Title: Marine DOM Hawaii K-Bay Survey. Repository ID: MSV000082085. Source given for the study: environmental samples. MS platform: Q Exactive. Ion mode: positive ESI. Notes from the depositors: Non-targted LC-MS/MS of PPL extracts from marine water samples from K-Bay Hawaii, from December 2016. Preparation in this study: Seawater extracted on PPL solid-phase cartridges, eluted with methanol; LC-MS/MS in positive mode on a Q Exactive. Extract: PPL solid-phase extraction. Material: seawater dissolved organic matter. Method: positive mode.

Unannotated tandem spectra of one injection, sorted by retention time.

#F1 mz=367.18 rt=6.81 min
[123.0805,36];[243.1384,46];[273.1476,41];[287.1637,79];[303.1605,49];[305.1377,37];[305.1744,51];[315.1578,36];[331.1536,41];[333.1320,38];[333.1696,100];[350.1674,39];[351.1469,47];[351.1797,73]

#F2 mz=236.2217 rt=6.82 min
[115.1118,8];[125.0360,6];[139.0517,6];[149.0968,5];[159.1167,6];[177.0910,11];[177.1274,6];[179.1064,8];[191.1060,5];[191.1644,8];[195.1146,100];[196.1181,12];[213.9224,5];[219.1378,11]

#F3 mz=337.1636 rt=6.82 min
[159.1165,23];[187.1117,21];[231.1371,26];[245.1544,21];[259.1328,28];[273.1487,34];[275.1644,21];[301.1428,22];[303.1587,28];[315.1158,23];[319.1536,37];[321.1324,21];[321.1696,39];[337.1627,100]

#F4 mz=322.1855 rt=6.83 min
[129.0181,4];[133.0497,8];[154.1223,4];[157.0497,100];[158.0529,9];[203.0912,31];[204.0950,4];[259.1325,5];[259.1700,4];[305.1377,7];[305.1745,6]

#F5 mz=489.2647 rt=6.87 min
[110.0965,18];[121.1019,5];[213.1460,16];[299.1096,100];[300.1132,13];[472.3058,8];[489.2597,7]

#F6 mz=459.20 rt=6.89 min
[91.0542,13];[93.0700,13];[95.0857,14];[107.0857,24];[109.0647,15];[119.0857,13];[125.0598,15];[131.0855,14];[133.1011,25];[135.0807,15];[145.1011,26];[201.0911,13];[395.1836,13];[459.2010,100]

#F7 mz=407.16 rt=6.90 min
[107.0855,7];[119.0853,7];[121.1010,8];[159.1167,7];[197.1315,8];[261.1093,14];[283.1671,7];[345.1692,9];[361.1612,8];[371.1886,10];[373.1630,9];[389.1580,8];[391.1736,13];[407.1656,100]

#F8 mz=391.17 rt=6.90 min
[97.0650,5];[119.0858,6];[149.0235,100];[150.0267,12];[157.1014,4];[165.0898,5];[167.0338,8];[173.0963,5];[327.1594,5];[373.1618,8];[373.2023,5];[374.1642,4];[375.1799,5];[391.1728,52]

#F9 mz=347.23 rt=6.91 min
[107.0856,2];[157.1009,2];[161.0961,2];[171.1169,2];[283.1693,2];[285.1470,2];[301.1787,2];[302.1775,2];[311.1633,2];[329.1372,3];[329.1750,3];[330.1734,2];[331.1527,2];[347.2304,100]

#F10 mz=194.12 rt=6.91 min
[135.0441,36];[135.1168,4];[163.0392,100];[194.1176,63]

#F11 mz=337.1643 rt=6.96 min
[107.0856,33];[161.0961,30];[173.1323,30];[213.1273,30];[231.1389,31];[257.1533,34];[259.1324,51];[273.1489,37];[291.1594,32];[301.1428,31];[303.1580,43];[319.1541,52];[321.1693,47];[337.1622,100]

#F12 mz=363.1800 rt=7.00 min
[145.1010,16];[171.1167,16];[257.1526,18];[271.1683,19];[285.1483,15];[299.1632,27];[301.1420,16];[301.1784,16];[317.1722,25];[327.1590,18];[329.1747,15];[345.1700,24];[347.1492,20];[363.1790,100]

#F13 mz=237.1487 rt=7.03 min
[107.0858,15];[111.0442,78];[119.0855,28];[121.1011,22];[131.0855,17];[159.0808,35];[159.1175,20];[177.0911,79];[177.1263,20];[179.1070,15];[191.1073,16];[195.1016,39];[219.1387,28];[237.1472,100]

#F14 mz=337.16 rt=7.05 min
[95.0856,26];[107.0856,26];[191.1644,25];[231.1382,27];[257.1541,25];[273.1488,35];[275.1641,33];[301.1439,26];[302.1456,28];[303.1581,35];[319.1548,42];[320.1567,39];[321.1687,47];[337.1629,100]

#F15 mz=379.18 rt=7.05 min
[95.0493,40];[95.0854,41];[107.0857,56];[159.1171,43];[171.1168,48];[173.0960,39];[271.1691,44];[299.1623,73];[301.1427,56];[315.1584,49];[317.1743,83];[345.1699,90];[361.1631,57];[363.1807,100]

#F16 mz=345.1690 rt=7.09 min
[93.0699,8];[107.0857,10];[109.1015,5];[119.0861,5];[123.0805,5];[131.0856,5];[145.1014,9];[159.1171,5];[191.1063,5];[211.1486,5];[299.1644,14];[305.1367,11];[327.1588,17];[345.1687,100]

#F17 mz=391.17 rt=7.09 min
[149.0235,100];[150.0269,8];[167.0342,7];[323.1108,5];[329.1749,4];[357.1702,5];[373.1633,5];[375.1819,5];[391.1725,37]

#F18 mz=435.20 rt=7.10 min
[93.0699,20];[95.0491,13];[97.0649,13];[107.0851,13];[119.0854,22];[185.0962,19];[185.1144,27];[355.1912,20];[373.1619,18];[373.2035,13];[401.1538,19];[401.1980,24];[417.1911,21];[435.2045,100]

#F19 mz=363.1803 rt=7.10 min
[107.0856,18];[171.1167,14];[173.0964,14];[239.1429,15];[257.1535,18];[271.1696,15];[299.1642,25];[301.1428,17];[301.1794,17];[329.1746,18];[345.1700,33];[347.1476,20];[347.1877,18];[363.1791,100]

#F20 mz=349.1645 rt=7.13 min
[133.1012,16];[157.1016,17];[161.0965,14];[229.1220,16];[243.1382,14];[257.1541,15];[285.1485,15];[287.1637,18];[303.1587,18];[315.1582,17];[331.1532,19];[331.1914,19];[333.1700,28];[349.1629,100]

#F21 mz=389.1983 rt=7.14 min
[93.0697,8];[95.0489,13];[95.0857,8];[105.0697,16];[109.0650,14];[119.0854,15];[133.1014,17];[143.0858,12];[157.1018,14];[171.1167,15];[297.1858,13];[371.1871,12];[373.1679,16];[389.1956,100]

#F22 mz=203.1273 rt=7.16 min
[83.0857,21];[93.0699,11];[97.1012,78];[107.0855,32];[125.0962,100];[126.0995,11];[135.0804,19];[139.9822,10];[153.0911,15];[157.1013,13];[161.0964,9];[163.0755,16];[185.0964,14];[203.1270,16]

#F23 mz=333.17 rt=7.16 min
[81.0699,12];[107.0855,14];[115.0753,11];[171.1168,13];[187.1119,12];[189.0912,13];[213.1279,12];[241.1227,13];[269.1534,14];[273.1487,12];[287.1640,16];[301.1428,12];[315.1577,19];[333.1679,100]

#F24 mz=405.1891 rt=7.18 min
[95.0855,14];[107.0856,15];[123.0803,9];[133.1010,9];[135.0806,9];[157.1010,17];[161.0963,17];[177.0902,10];[341.1751,18];[343.1899,17];[361.1632,9];[371.1868,14];[387.1808,25];[405.1923,100]

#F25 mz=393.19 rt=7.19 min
[83.0492,20];[119.0856,24];[121.1012,20];[133.1014,22];[157.1013,21];[255.1379,20];[269.1518,20];[313.1786,23];[317.1377,25];[329.1749,21];[359.1481,28];[359.1862,25];[377.1596,28];[393.1931,100]

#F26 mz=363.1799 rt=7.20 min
[109.1012,13];[119.0855,18];[149.0236,17];[173.0964,15];[271.1687,14];[299.1639,15];[301.1790,13];[317.1750,17];[327.1595,17];[329.1754,15];[345.1700,31];[346.1723,13];[347.1857,20];[363.1792,100]

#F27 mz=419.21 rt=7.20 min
[93.0698,48];[95.0493,84];[95.0856,100];[107.0856,85];[109.0650,88];[119.0856,83];[121.0652,44];[131.0854,79];[137.0964,81];[145.1014,49];[157.1014,95];[161.0963,51];[173.0970,49];[401.1981,46]

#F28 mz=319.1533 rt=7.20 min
[107.0854,15];[145.1014,17];[157.1010,11];[159.1168,13];[171.1168,14];[213.1277,16];[227.1430,13];[255.1381,14];[273.1486,15];[273.1847,13];[301.1437,16];[301.1797,16];[303.1596,13];[319.1528,100]

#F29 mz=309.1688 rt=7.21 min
[93.0702,27];[107.0854,60];[119.0858,32];[123.0802,30];[133.1013,30];[143.1069,100];[149.0965,29];[157.1015,28];[159.1169,28];[245.1534,30];[273.1487,29];[291.1593,45];[293.1380,39];[309.1673,95]

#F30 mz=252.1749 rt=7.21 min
[107.0857,1];[109.1012,1];[119.0855,1];[123.0807,1];[125.1071,1];[133.1010,2];[147.1168,1];[149.0599,1];[175.1127,1];[193.1222,1];[207.1373,2];[220.1335,2];[235.1324,2];[252.1748,100]
